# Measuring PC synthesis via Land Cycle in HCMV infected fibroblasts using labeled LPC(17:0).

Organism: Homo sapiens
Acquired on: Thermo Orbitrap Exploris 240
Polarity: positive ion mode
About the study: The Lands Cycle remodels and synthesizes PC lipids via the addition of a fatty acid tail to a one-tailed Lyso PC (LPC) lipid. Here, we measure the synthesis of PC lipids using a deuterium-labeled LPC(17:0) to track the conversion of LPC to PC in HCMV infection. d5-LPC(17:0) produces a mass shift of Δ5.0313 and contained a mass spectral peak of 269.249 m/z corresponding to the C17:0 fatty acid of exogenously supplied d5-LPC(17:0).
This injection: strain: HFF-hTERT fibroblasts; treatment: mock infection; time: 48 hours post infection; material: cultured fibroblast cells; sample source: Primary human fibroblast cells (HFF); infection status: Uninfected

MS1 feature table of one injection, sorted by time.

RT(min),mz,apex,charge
6.29,1203.7331,3.0e5,1
6.29,942.4980,2.7e5,1
6.29,820.5186,8.0e4,-
6.29,739.5357,6.8e4,1
6.30,521.4395,3.4e5,1
6.30,503.4137,3.0e5,1
6.30,803.5229,2.0e5,1
6.30,566.4182,1.4e5,-
6.30,687.5438,8.3e4,-
6.30,588.3996,7.1e4,-
6.30,1225.7150,6.4e4,-
6.31,722.5332,3.9e5,-
6.31,801.5834,2.6e5,-
6.31,722.6487,1.8e5,1
6.31,778.5587,1.1e5,1
6.31,425.3389,8.3e4,-
6.31,716.2287,8.1e4,1
6.31,761.5316,7.5e4,1
6.32,835.5333,8.4e5,1
6.32,879.4971,4.2e5,1
6.32,845.5260,1.6e5,1
6.32,873.4824,1.1e5,1
6.32,823.6043,6.9e4,-
6.32,342.2720,6.5e4,-
6.34,387.2638,1.2e5,-
6.34,1047.8031,1.0e5,1
6.34,941.4689,8.2e4,-
6.34,755.5222,7.9e4,-
6.34,532.9184,7.8e4,-
6.34,663.5435,7.5e4,-
6.35,721.6453,3.6e5,-
6.35,840.5721,3.2e5,1
6.35,368.3525,1.6e5,-
6.35,936.6539,1.4e5,1
6.35,783.5147,1.2e5,1
6.35,623.5033,1.1e5,-
6.35,850.6186,9.6e4,-
6.35,1252.7582,7.6e4,1
6.35,789.5835,7.0e4,-
6.36,799.6406,5.1e5,1
6.36,900.5597,3.4e5,1
6.36,905.5157,2.1e5,1
6.36,524.4048,1.3e5,2
6.36,947.4841,9.9e4,1
6.36,865.5760,7.9e4,-
6.36,927.4970,7.4e4,-
6.36,681.5248,6.3e4,-
6.37,876.5595,8.7e5,1
6.37,881.5150,5.4e5,1
6.37,903.4970,1.5e5,1
6.37,706.5590,7.8e4,-
6.38,599.5034,3.0e5,1
6.38,1072.6573,3.0e5,1
6.38,765.5122,1.9e5,1
6.38,582.2072,1.3e5,-
6.38,712.4887,1.3e5,1
6.38,759.4964,8.1e4,-
6.38,588.5101,6.5e4,-
6.38,1131.6361,6.2e4,-
6.39,502.4102,8.7e5,-
6.39,800.5799,5.4e5,-
6.39,608.4652,3.9e5,1
6.39,1090.6676,3.7e5,1
6.39,781.5422,2.7e5,-
6.39,1041.7053,2.5e5,1
6.39,572.4886,1.8e5,-
6.39,1006.6663,1.4e5,1
6.39,1108.6298,1.3e5,1
6.39,1125.7987,1.3e5,-
6.39,776.5224,1.1e5,1
6.39,747.5378,1.1e5,-
6.39,796.6511,8.8e4,-
6.39,466.4021,8.3e4,-
6.39,1071.6593,7.9e4,-
6.39,701.5395,7.7e4,-
6.39,1062.6346,7.4e4,-
6.39,820.6056,7.0e4,-
6.40,771.5141,7.2e5,1
6.40,749.5318,3.8e5,1
6.40,898.4705,3.5e5,1
6.40,760.5848,3.0e5,-
6.40,313.2737,2.7e5,-
6.40,705.5541,1.9e5,-
6.40,1114.6472,1.9e5,1
6.40,731.5269,1.8e5,1
6.40,793.4975,1.7e5,-
6.40,864.5763,1.5e5,-
6.40,1199.0834,1.2e5,-
6.40,1068.6857,8.7e4,1
6.40,1104.6189,8.5e4,-
6.40,850.6532,8.0e4,-
6.40,827.4838,7.4e4,-
6.41,766.5597,4.4e5,1
6.41,441.2248,3.1e5,-
6.41,395.3498,2.2e5,-
6.41,1003.7772,2.2e5,1
6.41,699.5321,1.3e5,-
6.41,592.4703,1.3e5,-
6.41,708.4891,1.3e5,-
6.41,373.3677,1.1e5,-
6.41,782.5354,1.0e5,-
6.41,563.5033,8.5e4,-
6.41,409.1621,6.5e4,-
6.42,931.5301,4.3e5,1
6.42,878.6195,2.8e5,1
6.42,649.5189,1.8e5,1
6.42,900.6021,1.5e5,1
6.42,686.4754,1.2e5,1
6.42,492.4268,9.5e4,-
6.42,1064.6718,7.7e4,-
6.42,746.5676,6.7e4,-
6.42,805.5386,6.6e4,-
6.42,847.5353,6.6e4,-
6.43,926.5752,6.1e5,1
6.43,806.5549,3.7e5,-
6.43,816.5746,2.5e5,1
6.43,433.3312,1.9e5,1
6.43,636.4597,1.5e5,-
6.43,953.5123,1.3e5,-
6.43,674.4759,7.4e4,-
6.44,634.4806,6.4e5,1
6.44,923.4968,1.5e5,-
6.44,517.4465,9.7e4,-
6.44,991.4831,9.4e4,-
6.44,425.3391,7.6e4,-
6.44,710.4757,6.9e4,-
6.45,929.5125,5.6e5,1
6.45,755.6148,4.6e5,1
6.45,738.5648,2.4e5,1
6.45,756.4791,2.0e5,1
6.45,997.5004,1.8e5,-
6.45,986.6688,1.7e5,1
6.45,764.5447,7.8e4,-
6.46,768.4762,1.7e5,1
6.46,534.4516,1.1e5,-
6.46,823.5339,8.1e4,-
6.46,455.3133,7.6e4,-
6.46,569.3668,6.4e4,-
6.47,736.5489,1.6e5,1
6.47,830.6262,1.1e5,1
6.47,822.5636,9.1e4,-
6.47,552.1602,8.3e4,-
6.47,503.3561,6.2e4,-
6.48,437.3601,8.0e5,1
6.48,397.3676,5.3e5,1
6.48,415.3782,5.3e5,1
6.48,757.5377,4.4e5,1
6.48,273.0909,2.6e5,-
6.48,876.6688,2.1e5,-
6.48,877.6717,2.0e5,-
6.48,813.4967,1.5e5,-
6.48,535.1758,1.4e5,-
6.48,421.3650,1.0e5,-
6.48,531.4617,7.4e4,-
6.48,709.5567,7.4e4,-
6.48,413.2787,7.3e4,-
6.49,819.5128,5.6e5,1
6.49,432.4047,2.2e5,-
6.49,807.5579,1.6e5,1
6.49,516.4987,1.6e5,1
6.49,887.4997,1.5e5,1
6.49,662.5121,9.4e4,-
6.49,783.5362,8.5e4,-
6.49,881.4823,8.4e4,-
6.50,959.7501,3.8e5,1
6.50,895.5307,1.6e5,-
6.50,568.4569,1.5e5,-
6.50,791.5294,1.2e5,-
6.50,460.3057,7.5e4,-
6.50,542.4951,6.9e4,-
6.50,390.3134,6.6e4,-
6.51,734.4968,5.3e5,1
6.51,866.5749,2.7e5,-
6.51,640.5873,2.2e5,1
6.51,871.5311,1.9e5,1
6.51,741.5262,1.2e5,-
6.51,708.5548,1.2e5,-
6.51,892.5824,9.1e4,-
6.51,736.5818,7.9e4,-
6.52,1026.6932,7.0e5,1
6.52,928.5902,5.4e5,-
6.52,801.5525,5.4e5,1
6.52,1048.6753,4.8e5,1
6.52,725.5483,1.6e5,-
6.52,589.5187,1.6e5,-
6.52,770.5317,1.3e5,-
6.52,651.5344,1.3e5,-
6.52,873.5482,1.3e5,-
6.52,551.5031,7.5e4,-
6.53,684.4570,4.7e5,1
6.53,933.5472,3.7e5,-
6.53,854.4449,3.0e5,1
6.53,885.6462,3.0e5,1
6.53,824.5798,2.2e5,1
6.53,760.5477,2.0e5,-
6.53,467.4932,1.2e5,-
6.53,849.5494,1.1e5,-
6.53,896.5337,1.0e5,-
6.53,381.2978,7.0e4,-
6.53,694.5612,6.7e4,-
6.55,699.5411,4.5e5,1
6.55,750.5047,3.3e5,-
6.55,711.5868,2.4e5,1
6.55,590.5982,1.9e5,-
6.55,240.2686,1.7e5,-
6.55,963.7451,1.6e5,-
6.55,842.5905,1.5e5,1
6.55,818.4909,9.0e4,-
6.55,762.5950,8.0e4,-
6.56,890.5753,3.8e5,1
6.56,489.2248,1.9e5,-
6.56,784.4632,1.7e5,-
6.56,844.6114,1.6e5,-
6.56,613.5189,1.5e5,-
6.56,480.4046,1.4e5,-
6.56,764.5776,1.4e5,-
6.56,485.2727,1.3e5,-
6.56,925.2710,1.1e5,-
6.56,831.4981,9.0e4,-
6.56,535.4540,7.2e4,-
6.56,490.4619,6.9e4,-
6.57,463.3781,3.7e5,1
6.57,445.3676,2.5e5,1
6.57,809.5146,1.8e5,-
6.57,419.2431,9.9e4,-
6.57,663.4548,9.0e4,-
6.57,778.4604,8.9e4,-
6.57,806.4940,8.2e4,-
6.57,626.2339,7.8e4,-
6.58,794.4922,6.9e5,1
6.58,741.5512,5.7e5,-
6.58,610.5771,4.0e5,1
6.58,915.7240,3.4e5,1
6.58,1038.6935,1.9e5,1
6.58,612.1823,1.9e5,-
6.58,784.5127,1.5e5,1
6.58,789.4788,1.2e5,-
6.58,650.5114,9.8e4,-
6.58,274.2740,9.1e4,-
6.58,251.1641,8.8e4,-
6.59,856.4630,1.8e5,-
6.59,742.4785,1.6e5,-
6.59,1277.7724,1.3e5,-
6.59,489.4152,8.5e4,-
6.60,762.5639,2.9e5,1
6.60,536.5033,2.1e5,-
6.60,1255.7893,1.1e5,-
6.61,548.5035,5.6e5,1
6.61,399.1779,5.3e5,1
6.61,450.3576,2.0e5,-
6.61,502.3527,1.7e5,-
6.61,401.2794,1.5e5,-
6.61,751.5082,1.4e5,-
6.61,787.6038,1.3e5,-
6.61,492.4265,1.1e5,-
6.61,419.2621,1.0e5,-
6.61,713.5471,9.5e4,-
6.61,425.1741,7.8e4,-
6.62,601.5191,6.9e5,1
6.62,861.5482,5.6e5,1
6.62,818.5902,4.9e5,1
6.62,905.5128,3.5e5,1
6.62,823.5459,3.4e5,1
6.62,734.5701,2.4e5,-
6.62,469.3649,2.3e5,-
6.62,788.4750,1.7e5,-
6.62,830.5898,1.5e5,-
6.62,422.2172,1.4e5,-
6.62,534.4883,1.0e5,-
6.62,700.2534,9.3e4,-
6.62,521.3666,7.4e4,-
6.62,472.3554,7.2e4,-
6.63,736.4907,5.8e5,1
6.63,881.5128,4.7e5,1
6.63,732.4551,4.6e5,-
6.63,758.4730,2.1e5,1
6.63,796.5498,1.6e5,-
6.63,464.2639,1.4e5,-
6.63,550.3530,1.1e5,-
6.63,1259.7999,9.9e4,-
6.63,591.4592,8.9e4,-
6.63,698.6298,8.7e4,-
6.64,547.4724,2.0e5,-
6.64,739.5095,1.5e5,-
6.64,480.4175,1.2e5,-
6.64,784.5500,1.1e5,-
6.64,448.2694,8.3e4,-
6.65,776.5204,3.1e5,-
6.65,916.5909,1.9e5,-
6.65,748.5132,1.5e5,-
6.65,742.4821,1.3e5,-
6.66,820.5073,8.8e5,1
6.66,738.5487,5.0e5,1
6.66,760.5128,4.4e5,1
6.66,636.5926,3.3e5,1
6.66,733.4576,2.3e5,-
6.66,1231.7636,2.2e5,-
6.66,761.5884,1.9e5,-
6.66,832.2399,1.8e5,-
6.66,811.4821,1.8e5,1
6.66,770.4957,1.7e5,-
6.66,800.5192,1.6e5,-
6.66,221.1172,9.1e4,-
6.67,712.4917,5.4e5,1
6.67,871.6980,4.9e5,1
6.67,716.5669,4.2e5,1
6.67,1209.7838,3.3e5,1
6.67,782.4940,3.2e5,1
6.67,698.5568,2.5e5,-
6.67,687.2009,2.2e5,-
6.67,299.0616,1.6e5,-
6.67,526.3161,1.6e5,-
6.68,766.5379,6.3e5,-
6.68,512.5035,3.9e5,-
6.68,864.6396,2.3e5,-
6.68,753.0215,1.5e5,-
6.68,830.0221,1.2e5,-
6.68,613.1819,1.1e5,-
6.69,775.5693,1.8e5,-
6.69,734.4722,1.7e5,-
6.70,225.0429,6.6e5,-
6.70,931.5281,5.7e5,-
6.70,342.9972,5.1e5,-
6.70,449.1143,4.1e5,-
6.70,833.2406,2.0e5,-
6.71,371.0649,7.3e5,-
6.71,433.0820,6.6e5,-
6.71,343.0142,5.7e5,-
6.71,490.1466,3.9e5,-
6.71,1257.7812,3.1e5,-
6.71,209.1172,3.0e5,-
6.71,344.9765,2.3e5,-
6.71,363.0221,2.1e5,-
6.72,907.5287,7.7e5,-
6.72,489.1462,6.6e5,-
6.72,324.9865,5.5e5,-
6.72,447.0990,4.5e5,1
6.72,964.6844,3.3e5,-
6.72,227.0222,3.3e5,-
6.72,901.5157,2.5e5,-
6.72,772.5483,2.4e5,-
6.72,357.0491,2.2e5,-
6.72,568.3632,1.9e5,-
6.73,933.5459,6.9e5,1
6.73,715.5745,6.7e5,1
6.73,809.5753,3.8e5,-
6.73,355.0702,2.6e5,-
6.74,1235.7979,7.8e5,1
6.74,784.4887,5.5e5,-
6.74,478.3162,4.5e5,-
6.74,739.5392,4.3e5,-
6.74,760.5856,3.3e5,-
6.74,932.5312,3.2e5,-
6.74,651.5350,3.0e5,-
6.74,520.3630,2.4e5,-
6.74,829.6792,2.4e5,-
6.75,676.4912,8.3e5,1
6.75,664.5270,7.6e5,1
6.75,988.6852,5.6e5,-
6.75,766.5616,2.9e5,-
6.75,624.2361,2.3e5,-
6.76,787.5275,5.4e5,-
6.76,743.5866,5.1e5,-
6.76,786.5266,3.6e5,-
6.77,1433.1062,6.6e5,1
6.77,827.6713,5.1e5,-
6.77,733.0366,4.2e5,-
6.78,1076.8418,6.2e5,2
6.78,739.0393,5.8e5,-
6.78,1421.1054,4.1e5,1
6.80,1429.1303,7.0e5,-
6.80,1180.3261,5.2e5,-
6.80,1053.7133,5.0e5,-
6.80,1066.3510,4.6e5,-
6.81,760.4878,7.6e5,1
6.81,611.1840,3.5e5,-
6.82,371.2648,2.8e5,-
6.82,774.5625,2.5e5,-
6.83,892.5912,8.3e5,1
6.83,600.5201,8.3e5,-
6.83,723.5558,6.0e5,-
6.83,897.5467,4.6e5,-
6.84,918.6082,6.5e5,1
6.84,1283.7965,5.8e5,1
6.84,875.5654,5.0e5,-
6.86,792.5537,7.8e5,-
6.86,808.5117,4.0e5,-
6.86,447.3466,3.1e5,-
6.86,736.4887,2.9e5,-
6.86,341.2685,2.9e5,-
6.87,572.4880,6.1e5,1
6.87,820.5080,3.2e5,-
6.87,636.4959,3.1e5,-
6.87,689.4943,2.4e5,-
6.87,371.3061,2.1e5,-
6.88,935.5618,6.1e5,1
6.88,750.5073,3.7e5,-
6.88,806.4921,3.4e5,-
6.88,729.0224,3.2e5,-
6.88,854.5706,2.8e5,-
